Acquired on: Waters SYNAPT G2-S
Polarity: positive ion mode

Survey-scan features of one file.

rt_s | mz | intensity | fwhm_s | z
182 | 613.228 | 5.4e2 | 22 | -
182 | 910.343 | 4.7e2 | 30 | -
182 | 874.336 | 3.7e2 | 34 | -
182 | 818.734 | 3.4e2 | 61 | -
186 | 357.083 | 3.9e2 | 73 | -
188 | 164.128 | 5.4e2 | 30 | -
188 | 523.503 | 3.6e2 | 84 | -
190 | 947.363 | 4.5e2 | 30 | -
190 | 689.249 | 3.8e2 | 21 | -
193 | 614.222 | 3.7e2 | 55 | -
195 | 982.369 | 7.2e2 | 23 | -
197 | 200.149 | 7.1e2 | 13 | -
197 | 332.370 | 6.7e2 | 9 | -
197 | 732.187 | 5.7e2 | 34 | -
197 | 551.534 | 4.8e2 | 39 | -
197 | 312.375 | 4.4e2 | 47 | -
197 | 949.360 | 3.8e2 | 18 | -
199 | 388.413 | 5.8e2 | 21 | -
199 | 221.088 | 4.1e2 | 19 | -
201 | 984.356 | 6.4e2 | 24 | -
201 | 402.431 | 4.9e2 | 19 | -
201 | 1132.404 | 4.3e2 | 39 | -
203 | 1054.399 | 6.3e2 | 9 | -
203 | 284.246 | 5.3e2 | 15 | -
203 | 551.544 | 4.3e2 | 19 | -
203 | 1128.397 | 4.0e2 | 20 | -
206 | 326.391 | 9.0e2 | 66 | -
206 | 332.321 | 3.5e2 | 51 | -
208 | 240.237 | 4.7e2 | 21 | -
208 | 780.209 | 3.4e2 | 69 | -
210 | 753.294 | 7.0e2 | 58 | -
212 | 613.225 | 5.5e2 | 57 | -
212 | 831.739 | 5.3e2 | 60 | -
212 | 431.108 | 3.4e2 | 11 | -
214 | 197.131 | 5.1e2 | 73 | -
214 | 288.263 | 4.5e2 | 16 | -
214 | 228.236 | 3.4e2 | 30 | -
216 | 335.357 | 5.4e2 | 19 | -
216 | 948.358 | 4.2e2 | 19 | -
219 | 1129.422 | 5.6e2 | 19 | -
219 | 124.085 | 3.7e2 | 24 | -
219 | 947.360 | 3.5e2 | 22 | -
223 | 832.745 | 4.2e2 | 84 | -
223 | 984.361 | 3.8e2 | 13 | -
225 | 332.368 | 4.7e2 | 19 | -
225 | 461.178 | 3.8e2 | 13 | -
227 | 751.287 | 4.0e3 | 370 | -
227 | 817.717 | 4.1e2 | 10 | -
227 | 1054.366 | 4.1e2 | 22 | -
229 | 355.081 | 8.9e2 | 20 | -
233 | 1057.379 | 8.7e2 | 53 | -
233 | 753.301 | 3.9e2 | 22 | -
233 | 338.356 | 3.9e2 | 9 | -
234 | 192.162 | 4.1e2 | 24 | -
234 | 519.170 | 3.3e2 | 28 | -
236 | 910.336 | 6.1e2 | 19 | -
236 | 538.198 | 5.3e2 | 24 | -
236 | 1130.396 | 3.5e2 | 13 | -
238 | 612.220 | 1.1e3 | 18 | -
238 | 149.059 | 3.9e2 | 81 | -
238 | 1059.372 | 3.7e2 | 20 | -
240 | 688.256 | 3.8e2 | 43 | -
244 | 327.091 | 1.0e3 | 20 | -
244 | 537.518 | 4.2e2 | 30 | -
244 | 217.111 | 3.5e2 | 22 | -
244 | 789.689 | 3.5e2 | 30 | 1
246 | 242.292 | 9.2e2 | 17 | -
246 | 831.753 | 5.6e2 | 11 | -
246 | 285.343 | 4.4e2 | 55 | -
248 | 429.115 | 5.5e2 | 22 | -
248 | 192.162 | 4.3e2 | 83 | -
250 | 948.358 | 4.4e2 | 34 | 1
250 | 551.537 | 4.1e2 | 32 | -
252 | 834.307 | 2.3e3 | 32 | -
252 | 710.257 | 1.6e3 | 101 | -
252 | 118.084 | 4.0e2 | 26 | -
254 | 368.443 | 5.1e2 | 19 | -
254 | 430.112 | 4.0e2 | 17 | -
259 | 431.108 | 3.4e2 | 24 | -
261 | 818.730 | 6.5e2 | 11 | -
261 | 985.358 | 3.6e2 | 47 | -
261 | 712.266 | 3.4e2 | 92 | -
263 | 688.241 | 4.5e2 | 30 | -
265 | 1055.392 | 9.2e2 | 30 | -
265 | 381.269 | 5.7e2 | 15 | -
265 | 733.186 | 4.7e2 | 11 | -
265 | 332.369 | 3.8e2 | 13 | -
265 | 663.499 | 3.6e2 | 55 | -
267 | 326.388 | 5.7e2 | 24 | -
272 | 415.058 | 5.4e2 | 15 | -
272 | 429.267 | 3.5e2 | 26 | -
274 | 487.536 | 1.0e3 | 73 | -
274 | 230.255 | 8.1e2 | 22 | -
274 | 836.307 | 6.5e2 | 20 | -
276 | 536.206 | 4.3e2 | 24 | -
276 | 860.788 | 3.6e2 | 15 | -
278 | 752.295 | 1.4e3 | 36 | -
278 | 284.247 | 5.5e2 | 49 | -
278 | 409.301 | 3.4e2 | 39 | -
281 | 1056.380 | 1.4e3 | 139 | 1
